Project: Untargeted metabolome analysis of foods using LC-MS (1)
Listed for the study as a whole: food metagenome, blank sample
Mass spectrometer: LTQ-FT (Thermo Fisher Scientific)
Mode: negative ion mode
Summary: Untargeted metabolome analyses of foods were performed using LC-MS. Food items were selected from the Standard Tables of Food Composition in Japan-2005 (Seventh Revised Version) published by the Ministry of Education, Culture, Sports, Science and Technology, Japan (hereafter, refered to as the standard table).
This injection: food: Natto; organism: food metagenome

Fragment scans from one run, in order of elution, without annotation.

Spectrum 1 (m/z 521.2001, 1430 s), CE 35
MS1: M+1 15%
++++ (above 50% of base peak) | 503.2175
+ (below 4%) | 486.2920,485.2206,477.4243,476.3869,339.2222,242.1288

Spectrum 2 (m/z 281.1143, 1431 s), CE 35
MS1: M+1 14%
++++ (above 50% of base peak) | 237.0450
+ (below 4%) | 180.1138

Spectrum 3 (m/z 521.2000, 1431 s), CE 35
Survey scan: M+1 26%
++++ (above 50% of base peak) | 503.2118
+ (below 4%) | 485.2310,477.4070,476.3309,357.2133,339.2171,242.1626

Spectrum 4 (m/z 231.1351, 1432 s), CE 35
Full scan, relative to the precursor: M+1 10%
++++ (above 50% of base peak) | 187.0404

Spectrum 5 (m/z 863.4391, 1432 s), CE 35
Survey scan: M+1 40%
++++ (above 50% of base peak) | 845.3765
++ (4-15%) | 746.4016,489.2740
+ (below 4%) | 846.3383,828.3264,728.4905,704.4985,628.3939,603.3354

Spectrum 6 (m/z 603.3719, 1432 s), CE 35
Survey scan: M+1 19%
++++ (above 50% of base peak) | 585.3290,584.3292
+++ (15-50%) | 559.3809
++ (4-15%) | 594.9792,573.4692,572.4297,568.3038,567.4446,566.3221,558.3607,541.3585,474.2473,456.1912
+ (below 4%) | 593.3539,586.2817,540.3352,524.1536,516.2451,515.3787,502.4416,488.3009,487.3691,475.4924,473.4233,412.3631,355.3365,320.2023,241.1428

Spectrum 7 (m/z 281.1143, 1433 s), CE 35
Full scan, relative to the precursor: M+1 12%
++++ (above 50% of base peak) | 237.0852

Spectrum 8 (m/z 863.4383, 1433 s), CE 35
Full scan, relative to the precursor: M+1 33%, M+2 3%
++++ (above 50% of base peak) | 845.4567
++ (4-15%) | 844.4203,746.4526,489.4200
+ (below 4%) | 846.2350,827.4941,821.5784,803.4762,728.3558,686.4388,628.3783,603.4750,452.2853

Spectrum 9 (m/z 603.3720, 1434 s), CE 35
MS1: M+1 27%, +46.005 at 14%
++++ (above 50% of base peak) | 585.3430,584.3408
+++ (15-50%) | 559.3948
++ (4-15%) | 594.8488,593.8300,573.3509,572.3521,567.3768,558.3156,540.7108,474.2213,355.3051
+ (below 4%) | 586.3284,568.3537,566.3970,554.3571,541.4000,515.2438,513.3581,502.4412,501.3762,488.3130,486.6733,466.3716,456.3583,430.2862,345.2023,256.2574

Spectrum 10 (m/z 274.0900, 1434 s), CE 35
++++ (above 50% of base peak) | 232.0694,88.8730
+++ (15-50%) | 256.1667,244.2306,230.1660,202.1549,141.9858
++ (4-15%) | 200.1679,184.0600,166.0583,154.0085,143.0403,130.1209,99.9895
+ (below 4%) | 255.2798,240.1463,215.1047,212.1255,195.9713,186.1254,152.0793,138.0726,128.0028,126.9979,124.0742,112.0250,95.9627,93.8818

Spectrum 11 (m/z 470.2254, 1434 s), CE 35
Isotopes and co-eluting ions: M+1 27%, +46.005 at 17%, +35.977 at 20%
++++ (above 50% of base peak) | 452.2518,355.2712
++ (4-15%) | 453.2398,426.2938,409.2544,354.3360,241.0826,240.2266,228.1562,210.1232
+ (below 4%) | 435.4323,434.3575,428.3904,365.3791,341.2986,338.2491,336.4117,267.0613,258.2684,242.1150,224.1971,185.1068

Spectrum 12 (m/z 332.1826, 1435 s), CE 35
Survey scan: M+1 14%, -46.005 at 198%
++++ (above 50% of base peak) | 288.1408
+++ (15-50%) | 244.1464,231.1208
++ (4-15%) | 314.2382
+ (below 4%) | 313.1972,301.3282,217.1761,187.0841,118.0605

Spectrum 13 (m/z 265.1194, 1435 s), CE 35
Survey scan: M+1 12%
++++ (above 50% of base peak) | 221.1284
++ (4-15%) | 177.1392
+ (below 4%) | 164.0294

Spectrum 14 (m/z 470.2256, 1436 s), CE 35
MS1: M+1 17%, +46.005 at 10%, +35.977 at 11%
++++ (above 50% of base peak) | 452.2514,355.2881
+++ (15-50%) | 228.1103
++ (4-15%) | 453.2217,426.3376,409.2725,241.2129,240.1497,210.1880
+ (below 4%) | 440.4254,435.3374,434.1769,408.3586,365.3077,341.4014,337.2563,336.2404,267.0259,258.1131,242.1120,229.2386,222.2477

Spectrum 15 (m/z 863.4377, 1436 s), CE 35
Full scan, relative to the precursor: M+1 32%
++++ (above 50% of base peak) | 845.4545
+++ (15-50%) | 844.6605
++ (4-15%) | 746.3866,628.3651,489.3605
+ (below 4%) | 846.3937,828.5776,827.4356,826.5593,821.3748,815.4228,814.4178,809.5229,808.3727,796.4830,728.4282,629.4097,627.3646,603.4834,458.3071,457.2631

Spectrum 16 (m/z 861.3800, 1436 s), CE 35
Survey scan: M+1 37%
++++ (above 50% of base peak) | 843.4210,627.4230
+++ (15-50%) | 842.6260,813.3994,457.3194
++ (4-15%) | 825.3580,807.4233,795.3876,645.3088,385.2739,367.3273
+ (below 4%) | 831.3787,826.4415,817.4418,799.5583,789.6131,756.5128,733.4622,715.3221,714.3448,671.3103,609.3621,586.2936,516.4194,439.3314,413.2734,256.2771,241.2675

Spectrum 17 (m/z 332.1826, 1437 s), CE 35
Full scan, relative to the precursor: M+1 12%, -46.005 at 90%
++++ (above 50% of base peak) | 288.1658
+++ (15-50%) | 244.2090,231.1753
++ (4-15%) | 301.2452,287.3492
+ (below 4%) | 314.1128,313.1714,269.2978,187.1039,118.0694

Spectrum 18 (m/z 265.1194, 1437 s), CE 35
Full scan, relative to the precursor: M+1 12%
++++ (above 50% of base peak) | 221.1660
++ (4-15%) | 177.1513,164.1511

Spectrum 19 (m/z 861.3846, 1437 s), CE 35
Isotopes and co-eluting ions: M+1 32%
++++ (above 50% of base peak) | 843.4182,627.3666
+++ (15-50%) | 825.3807,813.4747,457.2355
++ (4-15%) | 842.5596,807.3414,795.4408,756.4500,645.4478,586.3393,385.2244,367.3043
+ (below 4%) | 831.5309,826.4498,817.4387,816.3066,789.4817,733.4940,715.4858,714.6461,697.5537,671.2715,609.3701,516.3728,498.4828,439.2358,413.3465

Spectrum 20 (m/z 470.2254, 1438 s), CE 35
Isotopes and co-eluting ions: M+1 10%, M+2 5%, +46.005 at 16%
++++ (above 50% of base peak) | 452.2352,355.2835
+++ (15-50%) | 453.2962,240.1635
++ (4-15%) | 426.3185,409.2879,354.2274,241.2049,228.1903,210.0949
+ (below 4%) | 440.2917,439.3438,435.2250,434.2926,425.4973,408.3789,341.3588,338.2990,337.2177,336.2852,268.1485,267.1668,258.2293,229.1308,222.1809

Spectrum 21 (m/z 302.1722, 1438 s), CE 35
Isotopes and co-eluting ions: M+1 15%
++++ (above 50% of base peak) | 258.1601
++ (4-15%) | 284.1280,201.1645
+ (below 4%) | 272.1724

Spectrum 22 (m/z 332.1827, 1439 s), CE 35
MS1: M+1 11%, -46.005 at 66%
++++ (above 50% of base peak) | 288.2219
+++ (15-50%) | 244.2085,231.1263
++ (4-15%) | 314.2888
+ (below 4%) | 313.1959,301.2747,187.1841,118.0556

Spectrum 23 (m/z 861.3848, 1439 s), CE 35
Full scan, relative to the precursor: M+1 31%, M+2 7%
++++ (above 50% of base peak) | 843.3568,627.3394
+++ (15-50%) | 825.3331,813.4315
++ (4-15%) | 807.4556,795.4397,645.3936,516.3760,457.2925,385.3354
+ (below 4%) | 831.4047,826.4306,799.4197,789.4247,756.5573,738.4722,733.0253,715.4036,714.1968,697.5566,671.4958,609.4476,586.3220,568.4340,474.3724,413.3960,367.3146,241.1102

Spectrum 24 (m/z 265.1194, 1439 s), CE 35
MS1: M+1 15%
++++ (above 50% of base peak) | 221.0650
++ (4-15%) | 177.0505
+ (below 4%) | 164.0069

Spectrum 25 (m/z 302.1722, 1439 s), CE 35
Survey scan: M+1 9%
++++ (above 50% of base peak) | 258.1998
++ (4-15%) | 201.1384
+ (below 4%) | 284.1835,272.2246

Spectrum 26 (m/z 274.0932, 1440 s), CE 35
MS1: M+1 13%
++++ (above 50% of base peak) | 232.0606,88.9426
+++ (15-50%) | 256.1595,244.1876,230.1818,202.0345,184.0127,142.0661
++ (4-15%) | 200.1475,199.1521,166.0484,154.0162,130.0523,99.9869
+ (below 4%) | 243.0604,240.2408,181.0428,168.1484,143.0117,138.0551,128.0604,126.9732,125.0264,122.1181,113.9235,112.9560,111.9956

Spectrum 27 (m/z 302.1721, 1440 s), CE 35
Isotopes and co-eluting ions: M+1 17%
++++ (above 50% of base peak) | 258.1318
++ (4-15%) | 201.0782
+ (below 4%) | 284.1419,272.2119

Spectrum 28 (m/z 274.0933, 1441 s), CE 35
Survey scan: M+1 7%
++++ (above 50% of base peak) | 232.1398,88.9764
+++ (15-50%) | 256.1487,244.2118,230.1768,202.0176,142.0227
++ (4-15%) | 200.1952,183.9960,166.0206,153.9996,99.9976
+ (below 4%) | 255.2252,242.9567,240.1769,226.0055,215.1618,208.1271,199.1267,168.1066,143.0296,137.9748,135.9647,129.9278,125.0188,123.9749,114.0344,112.1306

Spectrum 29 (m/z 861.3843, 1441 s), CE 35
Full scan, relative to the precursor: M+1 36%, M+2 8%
++++ (above 50% of base peak) | 843.4150,627.3995
+++ (15-50%) | 844.5117,813.4080,628.3900,457.2956
++ (4-15%) | 826.4109,825.3973,814.5288,808.4829,807.4053,795.4026,756.4152,645.4080,586.3376,385.2203
+ (below 4%) | 831.4309,799.6400,796.4028,733.4578,715.3222,714.5557,609.3392,516.3643,458.3342,413.2986,367.2926,241.1534

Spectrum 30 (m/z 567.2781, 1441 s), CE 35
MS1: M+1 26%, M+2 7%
++++ (above 50% of base peak) | 438.3630
+++ (15-50%) | 548.3196,420.2245
++ (4-15%) | 557.5497,549.2877,523.3522,522.2937,392.3733,376.3703,371.3326,310.2734
+ (below 4%) | 558.3459,550.2901,537.4214,536.3754,530.2872,505.3248,478.4439,462.3495,461.4553,445.2837,444.3922,421.2565,377.3816,251.2421,238.0813,224.1476,206.0245

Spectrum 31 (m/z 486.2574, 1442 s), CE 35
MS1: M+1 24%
++++ (above 50% of base peak) | 468.3066
+++ (15-50%) | 442.4586
++ (4-15%) | 456.4497,450.3069,441.5069,340.2946
+ (below 4%) | 425.3649,424.3969,385.4138,371.3864,370.2822,357.2876,339.2439,338.3665,322.0165,258.1805,145.1319

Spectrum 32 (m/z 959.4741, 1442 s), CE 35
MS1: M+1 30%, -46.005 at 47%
++++ (above 50% of base peak) | 941.5395
+++ (15-50%) | 940.5393
++ (4-15%) | 929.5030,923.4064,915.6177,897.4456,872.2761,868.5653,854.3094,829.7159,803.0270,756.3784,701.4407,680.4848,666.8524,611.1716,461.3830
+ (below 4%) | 922.4726,907.2805,899.3851,861.4943,844.4252,801.9293,700.5839,695.4052,631.5032,602.5229,524.0073

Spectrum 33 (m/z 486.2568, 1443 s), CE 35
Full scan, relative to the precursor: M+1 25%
++++ (above 50% of base peak) | 468.2795
+++ (15-50%) | 442.3089
++ (4-15%) | 456.4799,340.2726
+ (below 4%) | 469.4096,450.2931,441.2868,424.4132,385.3198,371.4094,370.4074,357.3449,355.3441,339.3052,322.2177,258.1873,257.0815,209.1416,145.1001

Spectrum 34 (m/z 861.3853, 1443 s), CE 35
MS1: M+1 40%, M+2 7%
++++ (above 50% of base peak) | 844.4506,843.4656,627.3449
+++ (15-50%) | 813.4821,628.4801,457.2006
++ (4-15%) | 826.4709,825.4510,814.4112,808.4774,807.4351,796.4736,795.4091,733.3809,645.3773,458.3406,413.3898,385.2421,367.2793
+ (below 4%) | 831.5102,818.4932,757.4152,756.4921,716.3787,671.4409,609.4031,586.4092,439.2769

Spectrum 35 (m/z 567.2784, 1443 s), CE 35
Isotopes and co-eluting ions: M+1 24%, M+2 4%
++++ (above 50% of base peak) | 438.3573
++ (4-15%) | 557.5444,549.2976,548.2839,523.3928,522.4050,420.2997,392.4058,376.3145,310.2862
+ (below 4%) | 550.4366,537.3671,536.3010,446.2669,445.3120,421.2209,377.2327,371.3276,242.1651,238.0703,224.0503,206.0614

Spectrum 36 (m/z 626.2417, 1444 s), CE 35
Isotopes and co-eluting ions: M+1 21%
++++ (above 50% of base peak) | 497.3057
+++ (15-50%) | 608.3154,607.3082,582.4976,479.2924
++ (4-15%) | 609.4162,581.8398,508.3768,453.2086,435.2048,379.1893
+ (below 4%) | 616.3215,596.4470,590.3289,538.5027,536.2842,527.3961,511.3699,510.4933,461.3195,436.3270,392.2953,391.2753,369.2028,361.1307,352.2943,317.1096,281.2739

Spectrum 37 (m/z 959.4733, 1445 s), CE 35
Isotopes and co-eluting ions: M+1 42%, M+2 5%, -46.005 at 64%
++++ (above 50% of base peak) | 941.4133
+++ (15-50%) | 942.4594,940.5797,923.4195,701.4459
++ (4-15%) | 922.5298,917.4566,915.5196,914.2913,897.6013,879.3979,870.7910,861.4317,854.4091,844.7115,839.8951,784.1534,702.5676,683.3421,611.3795,572.2384,543.5013,523.3782
+ (below 4%) | 929.3615,909.1838,767.4731,659.9938,442.2094

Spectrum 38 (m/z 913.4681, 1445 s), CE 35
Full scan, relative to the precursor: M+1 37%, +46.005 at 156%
++++ (above 50% of base peak) | 895.4497
++ (4-15%) | 765.5102
+ (below 4%) | 896.4748,878.4345,871.4604,853.4021,757.5596,739.5191

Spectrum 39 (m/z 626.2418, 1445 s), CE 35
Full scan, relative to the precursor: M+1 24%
++++ (above 50% of base peak) | 497.2790
+++ (15-50%) | 608.3726,607.4379,582.3164,479.3203
++ (4-15%) | 609.3986,581.4905,508.2701,453.2285,435.1876,379.1763
+ (below 4%) | 596.5123,590.2889,584.5803,511.3240,461.2330,436.2225,428.4125,392.3131,391.3074,369.2089,361.1522,352.2519,325.1172,307.1520

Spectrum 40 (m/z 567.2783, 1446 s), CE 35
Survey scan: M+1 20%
++++ (above 50% of base peak) | 438.2651
+++ (15-50%) | 420.3275,376.2736
++ (4-15%) | 557.6840,549.4224,548.3439,523.3556,437.3826,387.3024,371.1547,345.8599,310.3237,206.1085
+ (below 4%) | 544.8669,536.1072,522.2057,518.3854,505.3597,479.3037,439.4452,421.2602,414.1673,409.3745,402.2695,377.3067,365.3040,338.3032,291.2274

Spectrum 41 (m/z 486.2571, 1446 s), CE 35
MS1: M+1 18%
++++ (above 50% of base peak) | 468.3150
+++ (15-50%) | 442.3940
++ (4-15%) | 340.3170
+ (below 4%) | 456.3960,455.7168,450.4247,441.2696,425.3888,424.4584,385.3915,371.2913,370.3042,357.3540,356.6978,339.2159,322.0750,296.3312,295.2400,258.2641,209.1886,145.0700

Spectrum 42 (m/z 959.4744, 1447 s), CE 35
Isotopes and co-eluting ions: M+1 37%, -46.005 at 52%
++++ (above 50% of base peak) | 941.4512
+++ (15-50%) | 929.7567,915.6048
++ (4-15%) | 924.5267,923.4515,917.5471,897.4319,893.8760,780.2634,728.4141,720.4634,684.3932,672.5551,592.2224,542.2707,486.3732
+ (below 4%) | 942.5136,896.3212,826.4014,812.3637,803.7310,783.5499,743.4066,663.5327,651.0477,603.5312,480.5511,310.2960

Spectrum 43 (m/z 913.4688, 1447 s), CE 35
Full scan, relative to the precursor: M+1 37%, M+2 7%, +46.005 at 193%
++++ (above 50% of base peak) | 895.4407
++ (4-15%) | 765.4274
+ (below 4%) | 896.2870,878.6315,853.5578,757.4650,739.5131

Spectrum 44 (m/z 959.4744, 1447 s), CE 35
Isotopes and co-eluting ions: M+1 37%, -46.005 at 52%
++++ (above 50% of base peak) | 942.3450
+++ (15-50%) | 924.1791
++ (4-15%) | 943.4727,930.5346,928.2203,918.6354,917.7471,915.5109,880.4042,858.2026,813.4831,757.3244,519.6010,511.8870
+ (below 4%) | 916.5568,912.4514,875.5672,870.5901,851.4886,840.6990,812.5078,811.2386,801.6989,696.3538,676.6762,589.3514,588.4890,580.4138

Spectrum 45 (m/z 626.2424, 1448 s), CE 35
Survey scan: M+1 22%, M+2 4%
++++ (above 50% of base peak) | 497.3602
+++ (15-50%) | 608.3109,582.4899,479.2692
++ (4-15%) | 609.5513,607.3637,581.8157,508.2700,453.2816,435.2847,379.2129
+ (below 4%) | 589.4499,584.5422,521.3342,511.3577,461.2878,451.3548,436.3908,392.2344,391.2365,369.2346,361.1890,352.2841,325.2835,317.2319,252.2271

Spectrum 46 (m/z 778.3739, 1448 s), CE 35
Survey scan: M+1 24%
++++ (above 50% of base peak) | 734.3959
+++ (15-50%) | 760.4831,748.5016,691.4882,585.4086
++ (4-15%) | 716.3040,704.4483,690.3391,673.4445,647.3597,629.4834,628.7029
+ (below 4%) | 759.4310,730.3996,663.3427,660.4217,655.3939,646.3813,645.4706,635.5963,408.3010

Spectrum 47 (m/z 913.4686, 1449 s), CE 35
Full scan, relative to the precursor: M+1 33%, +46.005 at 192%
++++ (above 50% of base peak) | 895.4653
++ (4-15%) | 765.4161
+ (below 4%) | 878.5378,853.5185,757.5651,739.5154

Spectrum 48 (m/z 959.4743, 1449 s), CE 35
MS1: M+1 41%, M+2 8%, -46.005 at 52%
++++ (above 50% of base peak) | 942.5842
+++ (15-50%) | 941.5602
++ (4-15%) | 943.4526,930.7737,930.1539,924.6394,924.0112,918.5894,915.9033,898.5463
+ (below 4%) | 917.8243,916.5291,906.3549,872.4550,869.6058,838.9061,828.7004,757.3681,749.1392,724.3049,612.3019,603.5064,562.6548,542.6044,534.3060,486.5405,474.6636,456.2810

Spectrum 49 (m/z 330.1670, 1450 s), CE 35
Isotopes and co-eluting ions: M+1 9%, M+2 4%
++++ (above 50% of base peak) | 286.2261,223.1064,201.0734,128.0244
+++ (15-50%) | 300.2842
++ (4-15%) | 312.2055,311.1407,268.2758,243.2274,146.0067
+ (below 4%) | 313.1542,295.2242,258.2580,229.2362,215.2092,214.1660,212.2147,199.1411,198.1699,183.1846,181.0792,144.9107,130.0532,103.9729

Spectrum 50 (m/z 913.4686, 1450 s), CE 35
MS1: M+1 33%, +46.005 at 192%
++++ (above 50% of base peak) | 896.4770,895.4987
++ (4-15%) | 766.4307,765.4029
+ (below 4%) | 879.4279,878.4532,871.5821,853.4942,758.5075,757.4781,740.4722,739.4509

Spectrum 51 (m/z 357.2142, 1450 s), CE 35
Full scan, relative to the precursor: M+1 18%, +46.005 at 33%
++++ (above 50% of base peak) | 339.2358,211.1881
+++ (15-50%) | 313.2709,145.0168,127.0074
++ (4-15%) | 295.2660,242.2960,240.2243,145.9446,127.9923
+ (below 4%) | 338.0539,327.2161,269.1933,268.3051,267.1854,241.1902,209.1859,183.1973,180.0928,131.1234,130.1244,129.1368,115.9064,109.0303
